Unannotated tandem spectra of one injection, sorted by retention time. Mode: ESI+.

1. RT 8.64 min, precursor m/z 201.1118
++++ > 50 %:
129.0972, 183.1174
+++ 20–50 %:
111.1236
++ 5–20 %:
147.1736, 155.0585, 169.0166, 171.0687
+ ≤ 5 %:
137.1702, 141.1050, 145.1390, 153.1123, 157.1233, 158.1013, 165.2010, 173.1884, 184.1566, 186.2143

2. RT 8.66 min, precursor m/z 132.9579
++++ > 50 %:
89.0009
+++ 20–50 %:
101.0279
++ 5–20 %:
87.0789, 88.1045, 105.1175, 114.9286
+ ≤ 5 %:
73.0498, 90.1199, 97.0774, 119.0556

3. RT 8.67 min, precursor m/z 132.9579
++++ > 50 %:
88.9631, 101.0068
++ 5–20 %:
86.1005, 88.0040, 105.1073, 115.0639
+ ≤ 5 %:
90.0717, 91.0218, 97.1054, 114.1003, 118.9927

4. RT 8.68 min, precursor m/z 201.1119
++++ > 50 %:
129.0930, 183.0916
+++ 20–50 %:
111.1238
++ 5–20 %:
147.1886, 155.1202, 169.0630, 171.0674
+ ≤ 5 %:
157.1533, 165.1817, 172.1547, 173.1086, 184.1937, 186.1926

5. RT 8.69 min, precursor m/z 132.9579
++++ > 50 %:
88.9872, 101.0389
++ 5–20 %:
86.1187, 87.0705, 88.0676, 115.0902
+ ≤ 5 %:
73.0828, 90.1270, 91.0955, 100.0056, 119.1143

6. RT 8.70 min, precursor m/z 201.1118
++++ > 50 %:
129.0655, 183.0909
+++ 20–50 %:
111.0883
++ 5–20 %:
147.0571, 155.0377, 169.0283
+ ≤ 5 %:
101.0872, 145.1671, 153.1003, 157.0213, 158.1495, 159.2026, 165.1315, 170.9728, 173.0854, 184.0363, 186.1107

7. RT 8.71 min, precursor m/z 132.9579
++++ > 50 %:
89.0080, 101.0280
++ 5–20 %:
87.0771, 88.0533, 105.0688, 115.1104
+ ≤ 5 %:
90.0431, 97.1042, 118.9811

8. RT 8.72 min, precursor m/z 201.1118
++++ > 50 %:
129.0405, 183.1061
+++ 20–50 %:
111.0684
++ 5–20 %:
147.0415, 155.0239, 169.0047
+ ≤ 5 %:
101.1009, 127.1565, 145.1226, 153.0401, 157.0484, 159.0726, 165.0886, 170.9881, 173.0513, 184.0366, 186.2128

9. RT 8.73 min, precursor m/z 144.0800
++++ > 50 %:
84.0424, 98.0074, 112.0980
+++ 20–50 %:
101.0021, 116.1401, 117.0816, 126.0958, 127.0112
++ 5–20 %:
99.1162, 100.0729, 102.0571, 109.1040, 111.1317, 115.0850, 125.1230, 128.1563, 129.1669
+ ≤ 5 %:
70.0773, 85.0775, 113.9877, 118.1516, 122.0361

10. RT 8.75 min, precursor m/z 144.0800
++++ > 50 %:
84.0766, 98.0969, 117.1485, 126.1255, 127.1710
+++ 20–50 %:
99.1157, 101.1197, 102.1158, 116.1299
++ 5–20 %:
100.1341, 103.0798, 115.0493
+ ≤ 5 %:
82.1065, 83.0748, 91.0321, 97.1116, 125.0400

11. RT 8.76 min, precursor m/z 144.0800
++++ > 50 %:
116.1383, 127.0410
+++ 20–50 %:
117.1007, 126.1597
++ 5–20 %:
86.0776, 88.1147, 99.1336, 101.0298, 109.0770, 128.1353
+ ≤ 5 %:
72.0909, 96.9464, 100.0540, 102.0708, 103.0502, 115.1159

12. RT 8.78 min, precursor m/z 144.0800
++++ > 50 %:
98.0916, 117.0906, 127.0928
+++ 20–50 %:
99.1122, 126.1270
++ 5–20 %:
101.0242, 101.9977, 115.0659, 116.1352, 127.9990
+ ≤ 5 %:
70.9639, 89.0501, 100.0570, 109.1216, 114.1282

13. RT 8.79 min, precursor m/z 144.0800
++++ > 50 %:
98.2198, 112.1965, 116.3025, 117.2086, 127.1789
+++ 20–50 %:
84.2184, 99.2034, 126.2407
++ 5–20 %:
57.0745, 88.1448, 89.2257, 102.2003, 113.0011, 118.3443, 128.2316
+ ≤ 5 %:
91.0695, 105.2922, 111.1674, 115.3071

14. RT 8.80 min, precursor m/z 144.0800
++++ > 50 %:
127.0410
+++ 20–50 %:
99.0987
++ 5–20 %:
116.1545, 118.1588
+ ≤ 5 %:
70.0941, 102.9182, 114.9701

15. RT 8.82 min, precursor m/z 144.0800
++++ > 50 %:
117.1580, 127.0988
+++ 20–50 %:
98.0634
++ 5–20 %:
97.1289, 101.0344, 126.1331
+ ≤ 5 %:
58.0339, 83.0863, 100.0677, 115.1272, 128.1105

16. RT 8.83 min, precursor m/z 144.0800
++++ > 50 %:
117.1192, 127.1258
+++ 20–50 %:
112.1351
++ 5–20 %:
100.0940, 102.1242, 126.0682, 128.0466
+ ≤ 5 %:
117.9653

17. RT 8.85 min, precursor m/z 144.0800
++++ > 50 %:
127.1040
++ 5–20 %:
80.0826, 118.1361, 126.0861
+ ≤ 5 %:
74.0694, 85.0685, 100.0048, 100.9645, 102.0368, 112.9465

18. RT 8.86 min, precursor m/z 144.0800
++++ > 50 %:
127.0778
+++ 20–50 %:
99.1160, 112.0066
++ 5–20 %:
84.0491, 88.1193, 101.0145, 102.0757, 113.0452, 117.1459, 126.0531
+ ≤ 5 %:
100.0121, 111.0898, 116.1399, 129.0253

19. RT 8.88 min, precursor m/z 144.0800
++++ > 50 %:
117.1402
+++ 20–50 %:
85.0408, 100.0331, 101.1153, 102.1263
++ 5–20 %:
102.9199, 109.1197, 114.1160, 129.0700

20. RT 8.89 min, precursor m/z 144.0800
++++ > 50 %:
127.0560
+++ 20–50 %:
99.0781, 112.0749, 126.1016
++ 5–20 %:
74.0927, 84.0700, 101.0461, 111.1423, 113.9810, 116.0898, 117.0359
+ ≤ 5 %:
77.0125, 86.0661, 88.1124, 99.9808, 102.0694, 103.0811, 109.1097, 118.0450

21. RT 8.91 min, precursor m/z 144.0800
++++ > 50 %:
112.0953, 127.0580
+++ 20–50 %:
99.1203
++ 5–20 %:
101.0071, 102.1395, 113.1264, 115.1118
+ ≤ 5 %:
85.0797, 86.0501, 96.0771, 100.1171, 103.1246, 108.1110, 109.1460, 128.1218, 129.0454

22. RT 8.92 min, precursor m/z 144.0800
++++ > 50 %:
112.1510, 127.0729
+++ 20–50 %:
84.0825, 98.1169, 99.0456
++ 5–20 %:
85.0369, 101.0578, 102.1262, 109.1256, 113.0097, 116.1497, 117.0200
+ ≤ 5 %:
100.0383, 103.1098, 115.0735, 122.1355, 129.1396

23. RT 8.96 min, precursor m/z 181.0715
++++ > 50 %:
124.0736
+++ 20–50 %:
148.9952, 163.0658
++ 5–20 %:
123.0243
+ ≤ 5 %:
97.1242, 107.1323, 111.1531, 121.0117, 125.0441, 135.1593, 136.1026, 137.1591, 138.1307, 139.0145, 145.1745, 150.0896, 151.0898, 152.1781, 152.9968

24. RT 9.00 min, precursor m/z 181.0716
++++ > 50 %:
124.0705
+++ 20–50 %:
149.0242, 163.0720
++ 5–20 %:
123.0884, 135.0355
+ ≤ 5 %:
121.1441, 125.0677, 136.1136, 137.1728, 139.1614, 150.0648, 150.9902, 153.0964, 162.2059, 164.1522

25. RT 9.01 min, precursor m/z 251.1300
++++ > 50 %:
223.0067
+++ 20–50 %:
218.9928
++ 5–20 %:
190.9465, 205.0576, 207.0538, 233.1542
+ ≤ 5 %:
95.0425, 163.1379, 175.1584, 177.1797, 189.1722, 193.1683, 194.1296, 195.1917, 206.2390, 208.2200, 209.0576, 221.0825, 236.2856, 237.1603

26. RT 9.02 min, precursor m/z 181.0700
++++ > 50 %:
124.0709
+++ 20–50 %:
149.0372, 163.0894
++ 5–20 %:
135.0699, 153.1786
+ ≤ 5 %:
121.1328, 123.0590, 136.1212, 137.1661, 138.1221, 139.1287, 150.0429, 151.0051, 152.1708, 164.0722, 165.0601

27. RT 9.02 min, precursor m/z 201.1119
++++ > 50 %:
129.0605, 183.1008
+++ 20–50 %:
111.0769
++ 5–20 %:
147.0530, 155.0150, 169.0487
+ ≤ 5 %:
101.0857, 141.1550, 153.1297, 156.1249, 157.0017, 159.1228, 165.1805, 171.0140, 173.0862, 182.1508, 184.0718, 186.1168, 187.1991

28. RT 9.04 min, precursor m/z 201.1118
++++ > 50 %:
129.0707, 183.1155
+++ 20–50 %:
111.0747
++ 5–20 %:
147.0876, 155.1155, 169.1322
+ ≤ 5 %:
101.0951, 145.1685, 153.0533, 157.1243, 159.1428, 165.1721, 171.0568, 173.0922, 184.1862, 186.1234

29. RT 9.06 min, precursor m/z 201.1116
++++ > 50 %:
129.0576, 183.1130
+++ 20–50 %:
111.0732
++ 5–20 %:
147.0776, 169.0142
+ ≤ 5 %:
101.1137, 153.1543, 155.1023, 157.0479, 159.2071, 165.0679, 171.0609, 173.1047, 184.0907, 186.1402

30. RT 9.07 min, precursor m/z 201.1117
++++ > 50 %:
129.0603, 183.0954
+++ 20–50 %:
111.0750
++ 5–20 %:
147.1409, 155.0084, 169.0182, 173.1019
+ ≤ 5 %:
101.1008, 137.1560, 144.9718, 153.1259, 157.0265, 159.1311, 165.1183, 171.0930, 172.0596, 184.1106, 186.1370, 187.1036

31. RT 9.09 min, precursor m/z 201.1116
++++ > 50 %:
129.0840, 183.0943
+++ 20–50 %:
111.0990
++ 5–20 %:
147.0737, 155.0961, 169.0212
+ ≤ 5 %:
101.0928, 143.1325, 156.1622, 156.9921, 158.1057, 159.1741, 160.2025, 165.0585, 170.8846, 173.0950, 182.2338, 184.1992, 186.1052

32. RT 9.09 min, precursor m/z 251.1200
++++ > 50 %:
223.0322
++ 5–20 %:
204.9798, 207.0984, 218.9929, 233.1348
+ ≤ 5 %:
175.0563, 191.0571, 193.1143, 194.1828, 195.1091, 209.0655, 215.1915, 221.0647, 237.0716

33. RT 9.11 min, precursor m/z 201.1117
++++ > 50 %:
129.0781, 183.0829
+++ 20–50 %:
111.1002
++ 5–20 %:
147.0902, 155.0544, 168.9920
+ ≤ 5 %:
101.1200, 143.1307, 145.1407, 153.1512, 156.9802, 159.1567, 165.1147, 170.9871, 173.1300, 184.1475, 186.1160

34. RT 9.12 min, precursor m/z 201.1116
++++ > 50 %:
129.0420, 183.0871
+++ 20–50 %:
111.0759
++ 5–20 %:
147.0849, 169.0359
+ ≤ 5 %:
101.1232, 145.1065, 153.1529, 155.0290, 156.1611, 157.0810, 159.1226, 165.0841, 171.0008, 173.0300, 184.0412, 186.1047

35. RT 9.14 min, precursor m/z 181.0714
++++ > 50 %:
124.0718, 149.0293, 163.0709
+++ 20–50 %:
135.0696
++ 5–20 %:
125.0185, 136.1613, 137.0282, 139.0761, 151.0507, 153.0970
+ ≤ 5 %:
96.0833, 97.1331, 107.1031, 111.1289, 119.1306, 121.1438, 134.0725, 138.1639, 150.1292, 152.0800, 162.1672, 174.0360

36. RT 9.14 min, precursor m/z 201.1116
++++ > 50 %:
129.1258, 183.1329
+++ 20–50 %:
111.1028
++ 5–20 %:
147.0669, 169.1484
+ ≤ 5 %:
101.1351, 153.1065, 155.1499, 156.0829, 157.0624, 158.1005, 159.1472, 171.0446, 173.0956, 186.1156

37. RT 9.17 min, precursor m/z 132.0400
++++ > 50 %:
86.1065, 88.9822
++ 5–20 %:
87.0984, 88.0259, 99.9663, 103.9991, 105.0383
+ ≤ 5 %:
90.0721, 91.1144, 101.0464, 115.8426

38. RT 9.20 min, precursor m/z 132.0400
++++ > 50 %:
89.0095
++ 5–20 %:
87.0443, 87.9877, 100.0663
+ ≤ 5 %:
90.1216, 100.9699, 102.1175, 104.1448, 114.0532, 115.1101

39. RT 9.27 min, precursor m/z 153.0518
++++ > 50 %:
121.0847, 135.1042
+++ 20–50 %:
125.0911
++ 5–20 %:
93.0997, 97.1070, 107.1253, 111.1376, 139.0985
+ ≤ 5 %:
83.0963, 112.0857, 123.0994, 130.8233, 136.1364

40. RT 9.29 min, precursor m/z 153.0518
++++ > 50 %:
121.0323, 125.1166, 135.0569
++ 5–20 %:
93.0489, 111.1092, 139.0008
+ ≤ 5 %:
67.0274, 83.0850, 123.1185, 124.1497, 136.0378

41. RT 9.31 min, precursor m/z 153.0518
++++ > 50 %:
121.0471, 135.0892
+++ 20–50 %:
125.0579
++ 5–20 %:
107.0822, 109.0690, 111.1055, 139.0825
+ ≤ 5 %:
71.0858, 79.0886, 83.0839, 108.1370, 122.1341, 123.0635, 124.1284, 126.1504, 134.0743, 136.0492, 136.9640, 138.0154

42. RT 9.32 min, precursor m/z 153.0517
++++ > 50 %:
121.0915, 135.0795
+++ 20–50 %:
125.1186
++ 5–20 %:
93.1070, 97.1322, 136.1602, 139.1600
+ ≤ 5 %:
95.1204, 123.0817, 134.0929, 137.1509

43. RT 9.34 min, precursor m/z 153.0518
++++ > 50 %:
121.0365, 135.0567
+++ 20–50 %:
125.1178
++ 5–20 %:
93.0656, 107.1266, 109.1261, 111.0533, 139.0370
+ ≤ 5 %:
95.0816, 110.0962, 117.1064, 122.1142, 123.0446, 124.0929, 136.1815

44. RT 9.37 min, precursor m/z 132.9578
++++ > 50 %:
89.0050
+++ 20–50 %:
101.0005
++ 5–20 %:
105.0906
+ ≤ 5 %:
88.0673, 90.0658, 91.0662, 97.1220, 103.0933, 115.0907

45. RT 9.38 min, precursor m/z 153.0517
++++ > 50 %:
121.0989, 135.0740
+++ 20–50 %:
125.0893
++ 5–20 %:
95.0957, 109.1101, 111.0800, 136.1452, 139.0901
+ ≤ 5 %:
83.1067, 117.1549, 121.9633, 123.0754

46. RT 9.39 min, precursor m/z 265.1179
++++ > 50 %:
247.2045
++ 5–20 %:
136.1493, 147.1320, 219.1460, 223.0772, 237.0573
+ ≤ 5 %:
205.1354, 207.1990, 220.1778, 221.0963, 233.1642

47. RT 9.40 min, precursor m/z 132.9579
++++ > 50 %:
88.9878
+++ 20–50 %:
101.0126, 105.1126
++ 5–20 %:
86.1093, 87.0701, 88.0391
+ ≤ 5 %:
73.0740, 90.0618, 97.0385, 100.0086, 115.0386

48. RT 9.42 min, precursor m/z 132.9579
++++ > 50 %:
88.9789
+++ 20–50 %:
101.0295
++ 5–20 %:
86.0881, 87.1144, 105.0787
+ ≤ 5 %:
88.0324, 89.9998, 97.0723, 115.1552, 118.9797

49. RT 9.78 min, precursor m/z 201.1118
++++ > 50 %:
129.0552, 183.1062
+++ 20–50 %:
111.1110
++ 5–20 %:
147.0885, 169.0410, 173.1313
+ ≤ 5 %:
101.1010, 143.1607, 145.1888, 153.1511, 155.0749, 157.0647, 158.1848, 159.1452, 165.1077, 171.0531, 184.1069, 185.1516, 186.2292

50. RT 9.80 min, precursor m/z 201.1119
++++ > 50 %:
129.0942, 183.1218
+++ 20–50 %:
111.1048
++ 5–20 %:
147.1141, 169.0799, 173.0842
+ ≤ 5 %:
101.1404, 145.1235, 153.2000, 155.1887, 157.0479, 158.1229, 159.1684, 171.0092, 172.1490, 184.1849, 185.1452, 186.1761, 187.1506

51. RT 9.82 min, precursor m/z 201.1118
++++ > 50 %:
129.1220, 183.1321
+++ 20–50 %:
111.0961
++ 5–20 %:
147.1342, 169.0938
+ ≤ 5 %:
137.1776, 145.1321, 153.1296, 155.0929, 157.0856, 159.1824, 165.1207, 171.0981, 173.1846, 184.2111

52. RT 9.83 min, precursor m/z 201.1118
++++ > 50 %:
129.0662, 183.0748
+++ 20–50 %:
111.0761
++ 5–20 %:
147.0589, 169.0172, 173.0709
+ ≤ 5 %:
83.1157, 101.1390, 131.0628, 137.0652, 143.1003, 145.1645, 153.0176, 155.0161, 157.1060, 158.1125, 159.0779, 165.1656, 171.0586, 184.0288, 186.1824, 187.1253

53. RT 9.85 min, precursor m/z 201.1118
++++ > 50 %:
129.0527, 183.1055
+++ 20–50 %:
111.0901
++ 5–20 %:
147.0564, 155.1255, 169.0238, 173.1106
+ ≤ 5 %:
101.1137, 119.1141, 137.1798, 153.1414, 157.0958, 158.0461, 159.0989, 165.1958, 170.9988, 183.9592, 186.0789

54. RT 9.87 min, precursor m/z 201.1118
++++ > 50 %:
129.0703, 183.0767
+++ 20–50 %:
111.0945
++ 5–20 %:
147.1541, 169.0321, 173.0831
+ ≤ 5 %:
101.1348, 145.1460, 153.0938, 155.0356, 157.1042, 158.0241, 159.1053, 165.1338, 171.0565, 172.1236, 184.0374

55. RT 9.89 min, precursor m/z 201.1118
++++ > 50 %:
129.0706, 183.0916
+++ 20–50 %:
111.1061
++ 5–20 %:
147.0904, 155.0970, 169.0517, 173.0849
+ ≤ 5 %:
101.1062, 114.1513, 119.1446, 141.0891, 145.1544, 153.1728, 157.0347, 158.0869, 159.0539, 165.1700, 171.0594, 184.0799, 186.0686, 187.0462

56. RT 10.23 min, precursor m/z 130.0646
++++ > 50 %:
84.0697
+++ 20–50 %:
74.0705, 86.9849, 102.0956
++ 5–20 %:
85.0928, 86.0804, 88.1064, 98.0872, 99.0456, 103.0543, 112.0605, 113.1069
+ ≤ 5 %:
56.0047, 70.0762, 70.9356, 100.1034

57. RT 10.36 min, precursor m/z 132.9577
++++ > 50 %:
88.9818, 101.0244, 105.1226
++ 5–20 %:
88.0503
+ ≤ 5 %:
90.0731, 91.1219, 97.1044, 100.1390, 115.1460, 119.0529

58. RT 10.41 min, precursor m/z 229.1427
++++ > 50 %:
211.1223
+++ 20–50 %:
129.1037, 147.0609
++ 5–20 %:
141.0753, 193.1859, 197.1278, 212.1454
+ ≤ 5 %:
126.1684, 169.0854, 173.2102, 183.1178, 184.1324, 185.1569, 186.0877, 198.1794, 201.1895, 202.2392

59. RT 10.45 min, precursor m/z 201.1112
++++ > 50 %:
129.0556, 183.1082
+++ 20–50 %:
111.0577
++ 5–20 %:
147.0834, 169.0704, 173.1101
+ ≤ 5 %:
101.0783, 107.1290, 117.1260, 130.1097, 131.1629, 143.0744, 153.1434, 155.1984, 157.1830, 159.1489, 165.0962, 171.0498, 174.1593, 184.0349

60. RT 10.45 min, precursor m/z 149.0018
++++ > 50 %:
121.0487
+++ 20–50 %:
117.0440
++ 5–20 %:
93.1027, 107.1275, 131.0922
+ ≤ 5 %:
105.0399, 119.0312

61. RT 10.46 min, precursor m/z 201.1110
++++ > 50 %:
129.0703, 183.0976
+++ 20–50 %:
111.1156
++ 5–20 %:
169.1753, 173.1806
+ ≤ 5 %:
101.1050, 143.1386, 147.1118, 155.1752, 157.1233, 158.1444, 159.1409, 165.0367, 171.0915, 184.1453, 187.0591

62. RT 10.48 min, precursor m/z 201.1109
++++ > 50 %:
129.0503, 183.0790
+++ 20–50 %:
111.0774
++ 5–20 %:
147.1385, 159.1635, 169.1098, 173.0380
+ ≤ 5 %:
119.1335, 121.1486, 131.1082, 153.0462, 155.1405, 156.0153, 157.0391, 158.0688, 165.1808, 171.0779, 172.1316, 174.1107, 184.0485

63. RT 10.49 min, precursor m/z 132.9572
++++ > 50 %:
89.0193, 101.0374, 105.1126
++ 5–20 %:
87.1232
+ ≤ 5 %:
86.1236, 90.0786, 97.1112, 103.0966, 119.1388

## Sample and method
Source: Homo sapiens
Instrument: LTQ Orbitrap Velos (Thermo Scientific)
Material: maternal plasma
Dataset: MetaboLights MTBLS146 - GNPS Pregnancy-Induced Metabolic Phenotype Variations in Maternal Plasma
